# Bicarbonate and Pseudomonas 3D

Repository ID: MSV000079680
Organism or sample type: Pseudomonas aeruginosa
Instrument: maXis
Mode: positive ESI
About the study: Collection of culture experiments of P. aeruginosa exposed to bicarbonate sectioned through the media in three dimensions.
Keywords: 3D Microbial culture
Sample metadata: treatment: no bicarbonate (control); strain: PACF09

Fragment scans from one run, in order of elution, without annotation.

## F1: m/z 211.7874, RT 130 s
{"m_z": [111.068,118.937,124.974,131.064,140.050,155.127,168.066,168.100,180.910,180.951,183.091,183.123,184.093,193.104,196.064,197.074,198.077,199.082],
 "h": [19,22,16,17,18,20,59,19,25,23,57,16,15,20,100,20,33,17]}

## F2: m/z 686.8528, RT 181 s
{"m_z": [127.089,155.082,190.090,286.142,312.167,339.180,373.210,432.181,456.202,486.240,514.766,544.282,564.278,584.267,592.932,593.828,601.838,686.855],
 "h": [19,20,36,100,21,20,20,22,30,24,25,19,19,35,21,19,21,96]}

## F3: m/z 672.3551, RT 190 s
{"m_z": [115.088,120.043,128.070,169.118,172.117,187.154,187.199,189.088,226.118,359.157,436.004,460.398,515.149,515.271,540.207,602.779,615.086,672.350],
 "h": [16,17,16,18,16,15,17,15,29,100,16,15,15,18,15,17,15,28]}

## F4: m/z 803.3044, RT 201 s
{"m_z": [46.905,131.123,187.071,218.180,227.172,244.098,321.048,394.725,422.190,478.260,585.284,587.311,607.150,656.330,687.257,748.444,756.186,777.861],
 "h": [82,75,99,73,65,85,77,64,66,84,100,72,64,88,70,67,64,66]}

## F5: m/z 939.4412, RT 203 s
{"m_z": [174.118,263.100,430.163,465.197,475.253,548.311,549.290,558.293,576.305,580.222,674.352,692.371,702.351,727.286,728.291,789.381,808.390,939.441],
 "h": [15,23,20,56,20,15,18,34,18,36,16,17,16,39,22,39,18,100]}

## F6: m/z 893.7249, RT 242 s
{"m_z": [213.159,217.118,218.122,359.155,374.236,460.282,469.217,556.715,578.853,581.060,602.023,661.320,671.784,677.283,701.594,753.690,801.359,801.782],
 "h": [13,100,31,11,15,12,12,13,13,12,14,15,13,13,12,12,11,13]}

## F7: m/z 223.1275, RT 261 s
{"m_z": [50.021,116.925,118.855,118.921,128.054,135.042,149.134,150.102,152.049,153.044,171.052,173.028,179.061,179.089,180.066,181.074,207.053,207.089],
 "h": [9,8,8,8,12,10,9,8,8,17,8,9,100,10,13,8,34,9]}

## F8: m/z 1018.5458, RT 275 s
{"m_z": [82.952,172.101,298.141,326.166,425.241,430.234,590.324,591.320,641.316,736.384,754.406,755.403,835.453,836.461,853.470,854.479,855.466,1018.549],
 "h": [21,24,21,28,22,20,100,42,51,21,39,31,51,20,42,30,36,88]}

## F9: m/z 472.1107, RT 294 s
{"m_z": [130.047,163.118,179.004,208.909,245.083,247.049,247.132,248.053,249.139,251.159,258.140,261.141,264.234,273.948,318.900,347.087,376.096,413.138],
 "h": [11,9,9,9,8,100,9,41,25,9,8,10,8,10,11,10,10,9]}

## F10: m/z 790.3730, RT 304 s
{"m_z": [125.000,185.073,242.120,303.115,325.070,326.072,387.257,415.201,438.169,443.260,488.298,489.303,511.286,625.239,693.724,696.685,716.271,737.429],
 "h": [12,12,12,14,100,20,18,14,14,13,21,27,13,14,14,12,15,14]}

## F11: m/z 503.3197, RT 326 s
{"m_z": [89.077,102.021,107.084,112.113,148.075,164.917,209.115,217.057,244.170,245.170,246.178,260.166,263.075,273.122,323.185,337.217,375.213,410.926],
 "h": [11,12,13,13,15,11,13,13,100,19,17,64,13,13,11,12,11,13]}

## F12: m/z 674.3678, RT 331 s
{"m_z": [207.137,260.165,261.168,262.196,262.901,305.209,350.186,396.101,405.489,425.205,443.172,444.772,447.237,489.828,529.917,534.112,589.158,611.985],
 "h": [13,100,32,15,12,12,15,14,14,13,13,12,12,14,12,13,14,14]}

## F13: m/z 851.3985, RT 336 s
{"m_z": [223.159,271.338,304.747,319.113,323.217,332.971,363.258,402.810,417.219,437.194,437.295,438.199,498.106,505.042,516.340,565.160,640.249,708.841],
 "h": [12,15,14,13,10,10,13,12,11,100,11,29,13,12,14,12,12,13]}

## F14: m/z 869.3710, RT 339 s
{"m_z": [144.893,201.130,207.103,215.193,251.136,338.204,437.196,438.198,439.193,440.924,453.166,454.160,454.196,455.179,457.186,492.202,501.049,517.327],
 "h": [8,9,6,7,10,8,100,29,9,6,43,7,7,10,7,7,7,7]}

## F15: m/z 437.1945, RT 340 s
{"m_z": [91.053,126.112,135.078,144.988,157.104,159.086,207.907,209.119,226.986,251.161,288.997,303.121,321.091,322.860,349.179,355.117,394.224,437.195],
 "h": [9,8,9,9,9,8,9,7,8,8,10,13,9,8,8,9,8,100]}

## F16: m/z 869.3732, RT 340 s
{"m_z": [119.085,195.098,236.111,323.117,437.191,438.201,453.169,453.226,454.172,455.169,456.168,466.990,507.755,519.155,527.294,538.182,764.305,842.424],
 "h": [10,10,10,10,100,21,52,12,41,14,19,14,10,9,10,11,10,10]}

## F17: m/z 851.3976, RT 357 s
{"m_z": [96.078,119.084,156.036,251.167,277.201,295.115,379.395,415.206,416.219,425.143,437.193,437.253,437.932,438.195,439.200,628.290,637.903,680.147],
 "h": [6,4,4,4,5,4,5,6,7,5,100,7,5,45,12,5,5,4]}

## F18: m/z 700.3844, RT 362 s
{"m_z": [185.162,188.024,268.269,286.055,286.180,287.180,288.197,288.294,325.204,342.123,428.898,437.189,438.195,438.240,460.244,473.170,496.764,644.018],
 "h": [11,11,13,12,100,17,65,37,15,12,13,18,16,11,13,12,11,11]}

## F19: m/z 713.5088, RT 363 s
{"m_z": [135.085,184.819,191.043,195.140,266.089,267.199,282.277,283.301,297.292,299.307,300.312,304.290,360.845,399.042,430.266,437.197,438.197,534.825],
 "h": [15,12,13,15,15,12,38,14,18,100,41,18,14,13,12,22,25,12]}

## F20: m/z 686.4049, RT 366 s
{"m_z": [131.071,135.079,164.933,176.038,268.262,270.189,272.201,273.204,293.165,322.196,332.184,428.972,437.192,437.259,438.192,439.202,493.402,684.201],
 "h": [11,11,12,12,11,65,100,34,11,11,11,11,71,11,16,13,12,11]}

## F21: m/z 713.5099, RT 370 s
{"m_z": [115.052,119.086,211.205,218.039,254.959,282.279,283.284,297.209,298.221,299.307,300.187,300.308,301.312,303.129,367.281,437.193,438.196,521.912],
 "h": [4,9,5,4,4,41,10,4,5,100,6,18,6,4,4,16,12,4]}

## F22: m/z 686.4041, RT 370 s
{"m_z": [82.981,84.080,175.116,178.063,191.901,197.052,206.771,266.092,270.185,271.189,272.202,273.205,274.201,276.150,380.224,412.221,437.192,438.199],
 "h": [4,5,5,5,4,4,4,5,69,13,100,23,6,4,4,4,20,7]}

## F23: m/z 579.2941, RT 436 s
{"m_z": [127.038,132.101,155.007,167.082,183.139,245.075,287.900,289.041,293.207,301.140,302.145,307.226,321.204,330.957,335.256,337.181,341.300,365.208],
 "h": [10,11,13,12,10,9,9,10,25,100,14,14,11,10,9,10,11,11]}

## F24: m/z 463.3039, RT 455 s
{"m_z": [109.103,120.076,135.045,146.020,164.933,167.100,181.133,184.074,205.066,206.134,215.126,219.083,259.170,333.259,414.251,420.232,427.303,463.303],
 "h": [25,12,14,15,12,18,14,13,15,13,13,12,18,12,13,13,13,100]}

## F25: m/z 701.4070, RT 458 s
{"m_z": [102.069,108.094,117.095,166.094,184.075,211.137,225.165,305.165,315.106,316.118,333.171,351.251,359.254,409.295,428.063,555.340,555.374,701.407],
 "h": [14,14,14,20,77,14,14,15,16,16,16,14,17,18,16,20,25,100]}

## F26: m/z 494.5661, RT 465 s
{"m_z": [55.916,109.097,184.072,207.068,209.156,228.197,239.080,255.210,299.255,322.246,355.322,361.250,371.190,374.198,375.179,455.311,477.814,494.565],
 "h": [22,22,26,23,22,25,26,25,25,23,25,22,26,25,21,22,25,100]}

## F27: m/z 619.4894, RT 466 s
{"m_z": [198.996,284.121,290.333,319.220,321.240,322.244,329.321,331.214,335.125,348.217,351.265,351.302,351.966,366.297,393.955,394.164,456.397,484.177],
 "h": [6,7,5,12,100,20,7,5,5,5,6,6,5,11,6,6,5,6]}

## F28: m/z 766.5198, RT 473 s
{"m_z": [184.073,185.077,327.243,379.333,401.340,437.289,467.374,468.374,507.404,508.410,571.473,589.481,590.494,623.499,624.500,625.528,627.531,628.524],
 "h": [100,25,20,16,17,17,33,19,42,22,20,30,18,22,26,18,32,24]}

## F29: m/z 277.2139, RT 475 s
{"m_z": [89.878,104.053,106.997,117.071,121.028,136.089,149.023,155.960,165.101,175.065,175.195,189.108,196.088,197.058,199.075,201.047,260.175,275.226],
 "h": [16,13,14,15,14,13,100,15,14,24,12,11,12,13,12,12,13,13]}

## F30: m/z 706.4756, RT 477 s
{"m_z": [65.981,125.001,164.933,168.105,178.109,184.075,185.077,225.180,291.235,294.294,316.265,360.257,381.265,407.369,409.191,563.492,597.492,704.581],
 "h": [11,18,10,10,10,100,13,11,10,10,10,14,13,10,12,16,14,13]}

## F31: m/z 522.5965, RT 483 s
{"m_z": [95.083,101.072,122.053,132.102,166.917,169.077,184.070,194.053,216.195,217.134,243.099,247.133,267.287,352.220,367.334,421.259,502.381,522.597],
 "h": [12,19,11,14,16,13,11,14,13,11,14,11,11,12,13,13,11,100]}

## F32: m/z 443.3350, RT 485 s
{"m_z": [111.077,116.074,118.086,136.001,183.223,199.139,205.174,219.181,257.020,277.136,284.172,285.269,339.240,361.314,397.238,399.261,415.238,443.337],
 "h": [16,12,29,16,16,11,13,15,13,14,14,12,11,11,12,11,11,100]}

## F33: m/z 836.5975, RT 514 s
{"m_z": [81.065,180.054,184.074,185.083,212.090,264.278,305.967,478.404,575.507,577.518,579.539,580.542,602.575,718.499,782.563,819.600,833.654,836.606],
 "h": [7,8,100,17,7,13,8,8,15,19,9,8,7,10,10,7,7,21]}

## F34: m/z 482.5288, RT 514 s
{"m_z": [97.102,115.056,118.087,139.075,147.114,184.070,213.093,237.108,249.180,256.303,267.264,287.320,452.376,465.341,466.363,466.509,480.554,482.529],
 "h": [14,15,12,13,12,14,12,14,12,13,12,18,12,14,14,14,22,100]}

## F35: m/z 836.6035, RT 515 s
{"m_z": [68.079,121.922,124.998,151.073,184.074,185.078,355.275,372.351,379.102,398.264,577.514,578.516,580.531,718.505,780.542,800.583,818.569,836.602],
 "h": [7,8,12,7,100,28,7,7,7,7,14,10,14,8,8,7,10,27]}

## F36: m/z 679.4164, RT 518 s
{"m_z": [126.054,184.075,240.151,267.122,268.122,319.266,319.295,325.197,350.257,351.223,351.263,363.164,365.254,381.152,536.486,537.513,677.412,679.420],
 "h": [10,43,10,12,9,9,12,15,11,9,20,9,10,9,9,12,11,100]}

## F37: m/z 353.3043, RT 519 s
{"m_z": [79.112,91.054,93.067,97.063,97.077,100.077,105.033,107.084,111.053,119.087,144.047,159.066,172.079,184.078,186.090,189.111,256.169,264.271],
 "h": [38,34,38,36,35,38,34,100,34,50,51,79,96,64,54,35,42,43]}

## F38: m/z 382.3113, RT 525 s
{"m_z": [93.068,95.095,97.061,114.091,147.119,151.073,159.069,159.114,167.143,172.078,173.077,177.134,184.072,214.119,299.217,323.207,377.030,382.311],
 "h": [5,6,5,5,5,5,10,6,5,20,9,5,15,11,5,7,5,100]}

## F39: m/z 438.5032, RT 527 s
{"m_z": [101.069,107.078,114.094,121.097,140.069,147.124,147.141,191.106,197.046,203.183,267.264,268.298,280.304,326.305,328.315,368.212,392.387,438.503],
 "h": [35,20,21,20,31,18,17,19,17,22,22,17,24,20,18,18,19,100]}

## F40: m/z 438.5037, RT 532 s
{"m_z": [86.099,99.057,116.067,125.097,135.112,141.125,145.044,147.123,178.989,211.018,214.256,256.212,310.323,324.273,326.304,326.337,337.120,438.508],
 "h": [15,16,15,14,15,16,14,24,15,15,16,14,15,15,18,16,15,100]}

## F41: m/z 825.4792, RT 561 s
{"m_z": [104.108,175.116,179.835,184.075,185.088,186.078,286.977,305.982,306.975,308.001,456.835,540.481,639.505,664.559,682.363,725.564,726.553,825.477],
 "h": [25,12,13,100,24,12,12,64,17,13,15,13,13,13,13,12,15,28]}

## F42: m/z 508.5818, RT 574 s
{"m_z": [85.097,97.104,101.069,123.116,144.099,186.122,213.116,254.284,264.268,270.276,282.319,352.388,459.337,464.541,467.512,478.269,492.560,508.579],
 "h": [4,4,4,4,4,4,4,5,4,6,7,4,4,4,5,5,11,100]}

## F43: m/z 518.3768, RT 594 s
{"m_z": [92.986,149.020,167.105,198.193,249.068,264.312,270.316,305.129,306.134,361.193,362.196,362.242,415.279,417.253,418.260,473.317,474.323,515.538],
 "h": [4,6,4,4,8,4,6,33,6,100,12,4,4,36,17,18,5,5]}

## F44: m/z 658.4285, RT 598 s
{"m_z": [99.045,109.099,142.164,150.127,207.206,246.148,252.284,256.136,269.107,274.149,291.151,292.155,310.167,319.327,320.230,434.191,486.286,658.430],
 "h": [12,12,12,14,12,15,13,13,12,18,12,60,27,13,14,13,18,100]}

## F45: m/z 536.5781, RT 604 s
{"m_z": [84.044,95.085,102.071,109.104,124.085,256.262,258.274,266.287,270.316,282.311,284.296,380.392,492.544,520.573,522.528,534.288,534.559,536.582],
 "h": [16,16,17,17,45,18,18,20,23,18,27,22,19,17,29,27,29,100]}

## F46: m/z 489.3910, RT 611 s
{"m_z": [101.082,108.078,147.119,187.056,192.097,242.286,263.079,264.090,316.234,319.145,320.148,375.211,376.216,431.280,486.509,487.417,487.488,489.391],
 "h": [41,36,39,46,36,63,59,40,37,39,47,100,77,42,38,77,56,75]}

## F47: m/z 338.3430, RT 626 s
{"m_z": [81.069,84.080,109.082,130.067,135.054,135.119,142.120,149.105,170.153,190.110,191.145,223.112,224.140,282.238,295.170,309.143,320.350,338.343],
 "h": [26,12,18,13,14,16,15,12,14,13,15,13,14,13,13,12,13,100]}

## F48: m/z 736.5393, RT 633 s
{"m_z": [95.093,104.114,115.076,124.998,164.008,184.074,184.104,185.077,239.235,260.214,269.240,291.748,490.502,575.496,592.487,608.435,691.381,734.500],
 "h": [10,9,10,9,15,100,10,18,11,10,10,8,15,15,9,10,10,15]}

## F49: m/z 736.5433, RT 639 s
{"m_z": [120.967,143.055,145.994,164.009,165.012,184.074,185.072,205.045,415.224,517.599,520.365,575.504,591.503,607.384,607.431,608.411,733.489,734.547],
 "h": [9,10,12,14,9,100,13,8,8,9,8,9,9,12,8,9,17,9]}

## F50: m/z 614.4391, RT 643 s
{"m_z": [113.101,157.101,191.084,214.153,253.124,277.069,278.149,282.208,282.278,357.357,411.346,417.404,482.513,502.316,503.311,551.503,611.346,614.440],
 "h": [10,10,11,10,13,10,11,10,10,10,10,10,10,31,17,12,10,100]}

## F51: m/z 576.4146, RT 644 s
{"m_z": [109.100,137.113,173.122,237.190,251.041,251.088,284.292,307.109,363.171,364.179,365.184,419.230,450.268,476.308,492.564,536.572,537.574,555.445],
 "h": [16,18,16,18,18,17,21,26,100,30,18,55,18,18,18,36,32,25]}

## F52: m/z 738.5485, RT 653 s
{"m_z": [117.093,149.130,164.011,179.004,184.073,185.076,242.136,307.175,354.197,355.065,359.024,415.064,563.406,599.505,601.512,691.450,736.523,738.548],
 "h": [16,12,21,15,38,15,14,13,12,13,12,13,13,17,15,12,13,100]}

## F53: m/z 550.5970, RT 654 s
{"m_z": [109.101,124.086,148.049,254.282,266.177,268.299,270.313,279.122,282.278,282.317,298.316,310.312,385.390,467.438,532.539,534.523,548.573,550.598],
 "h": [11,12,11,19,12,11,14,13,17,29,19,15,11,11,14,11,23,100]}

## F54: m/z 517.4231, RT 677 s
{"m_z": [118.087,124.083,166.084,167.175,245.190,249.225,260.163,270.316,281.305,288.218,290.284,291.111,383.255,514.531,515.457,515.486,515.537,517.427],
 "h": [29,56,30,33,25,30,32,40,27,26,25,41,26,58,100,45,33,62]}

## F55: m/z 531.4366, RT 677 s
{"m_z": [101.068,197.192,279.226,291.145,312.322,324.363,353.361,419.397,512.582,517.513,528.553,529.292,529.358,529.419,529.468,529.501,529.545,531.438],
 "h": [42,54,47,43,46,47,58,40,52,40,78,64,66,40,69,44,46,100]}

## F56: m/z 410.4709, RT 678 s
{"m_z": [115.078,121.152,128.068,135.116,158.155,158.190,162.061,171.068,197.130,226.100,228.236,242.283,281.291,284.333,302.289,324.265,393.439,410.474],
 "h": [14,12,11,12,15,11,11,13,11,12,12,18,11,12,12,20,12,100]}

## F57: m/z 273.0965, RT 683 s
{"m_z": [104.053,125.105,132.054,146.059,147.067,148.089,149.070,172.085,174.056,175.065,181.066,186.100,198.114,202.099,214.092,230.140,231.141,233.167],
 "h": [14,18,24,19,18,60,23,35,15,17,16,14,15,19,14,100,18,14]}

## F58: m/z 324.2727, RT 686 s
{"m_z": [47.987,91.049,99.028,100.024,112.021,120.050,146.032,149.023,151.100,162.101,186.222,202.155,238.153,268.165,279.092,286.301,297.155,324.273],
 "h": [16,13,15,14,17,14,22,14,13,17,20,13,14,14,13,13,16,100]}

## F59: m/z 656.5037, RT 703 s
{"m_z": [99.117,152.082,157.161,161.059,165.117,179.072,189.058,192.142,207.065,225.076,226.080,243.086,257.135,264.124,273.136,286.314,355.213,656.512],
 "h": [7,8,6,7,6,15,23,11,19,100,9,24,7,7,6,6,11,15]}

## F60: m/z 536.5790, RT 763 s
{"m_z": [88.077,141.102,254.288,256.263,264.267,268.302,280.296,282.319,283.320,284.301,284.333,285.299,301.244,399.028,405.359,492.544,534.568,536.582],
 "h": [20,19,28,32,88,28,26,47,35,41,19,31,20,20,20,28,25,100]}

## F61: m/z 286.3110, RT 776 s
{"m_z": [91.054,145.082,146.060,147.071,151.991,166.091,174.061,175.063,176.069,186.054,188.072,189.077,200.068,202.093,223.151,230.111,240.237,272.118],
 "h": [10,10,26,9,10,9,9,100,18,71,35,15,12,11,9,11,10,9]}

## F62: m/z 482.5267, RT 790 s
{"m_z": [95.091,98.060,138.102,139.113,211.202,226.254,230.249,240.269,241.276,251.019,254.284,255.311,268.296,333.253,464.519,465.520,480.548,482.529],
 "h": [8,8,7,9,8,23,12,7,7,9,19,8,10,8,42,22,62,100]}

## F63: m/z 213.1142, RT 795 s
{"m_z": [104.054,105.059,106.066,116.046,125.072,132.065,145.075,146.087,152.055,157.064,158.090,168.065,172.088,173.093,182.068,197.081,198.092,213.115],
 "h": [13,11,11,11,13,16,11,21,14,13,11,12,13,11,11,14,17,100]}

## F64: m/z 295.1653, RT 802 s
{"m_z": [115.964,117.957,126.968,148.087,151.097,169.081,172.917,197.099,198.097,204.820,210.994,213.114,213.942,214.118,237.118,254.144,254.878,295.161],
 "h": [16,11,10,11,9,10,9,11,10,9,10,100,9,9,17,23,9,10]}
